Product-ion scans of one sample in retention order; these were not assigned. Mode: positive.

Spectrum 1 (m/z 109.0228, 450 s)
++++ [over 50%]: 67.0551 72.9378 68.0503 | +++ [15 to 50%]: 81.0706 87.0045 81.9157

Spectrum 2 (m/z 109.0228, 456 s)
++++ [over 50%]: 67.0549 68.9420 | +++ [15 to 50%]: 87.0046 68.0501

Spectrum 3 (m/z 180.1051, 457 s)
++++ [over 50%]: 180.1049 | +++ [15 to 50%]: 56.9656 96.9957 60.0816 | ++ [4 to 15%]: 116.9722 146.9425 | + [up to 4%]: 55.0135

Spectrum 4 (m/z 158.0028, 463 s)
++++ [over 50%]: 125.0026 97.0081 | +++ [15 to 50%]: 106.9923 78.9977 148.0187 | ++ [4 to 15%]: 130.0082 120.0236 141.0183 158.0027 | + [up to 4%]: 55.9352

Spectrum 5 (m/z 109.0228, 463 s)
++++ [over 50%]: 67.0550 | +++ [15 to 50%]: 81.0706 68.0505 72.9380

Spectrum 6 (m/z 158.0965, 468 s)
++++ [over 50%]: 158.0964 125.0026 | +++ [15 to 50%]: 97.0080 106.9923 | ++ [4 to 15%]: 148.0184 78.9977 130.0082 120.0238 141.0181 | + [up to 4%]: 95.0859

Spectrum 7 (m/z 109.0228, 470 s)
++++ [over 50%]: 67.0549 | +++ [15 to 50%]: 68.9269 81.0705 90.9484 96.9640

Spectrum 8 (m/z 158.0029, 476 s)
++++ [over 50%]: 125.0028 97.0081 | +++ [15 to 50%]: 106.9923 148.0186 | ++ [4 to 15%]: 78.9977 130.0083 120.0239 141.0181 | + [up to 4%]: 55.9353 53.0394

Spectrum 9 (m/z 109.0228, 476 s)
++++ [over 50%]: 67.0550 68.9415 68.0503 72.9378 | +++ [15 to 50%]: 81.0703

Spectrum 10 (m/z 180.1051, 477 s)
++++ [over 50%]: 180.1051 | +++ [15 to 50%]: 56.9657 60.0815 96.9955 | ++ [4 to 15%]: 116.9721 116.0028 97.9921 120.0116 111.9687 139.9875

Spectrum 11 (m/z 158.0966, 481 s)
++++ [over 50%]: 158.0964 125.0027 | +++ [15 to 50%]: 97.0081 106.9923 | ++ [4 to 15%]: 148.0185 78.9976 130.0083 141.0182 120.0237 | + [up to 4%]: 55.9352

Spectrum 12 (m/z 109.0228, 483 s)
++++ [over 50%]: 67.0549 68.0502 | +++ [15 to 50%]: 54.9335 106.9600 53.9986 51.0099

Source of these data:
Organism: Mus musculus domesticus
Acquired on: Q Exactive
Material: serum
Project: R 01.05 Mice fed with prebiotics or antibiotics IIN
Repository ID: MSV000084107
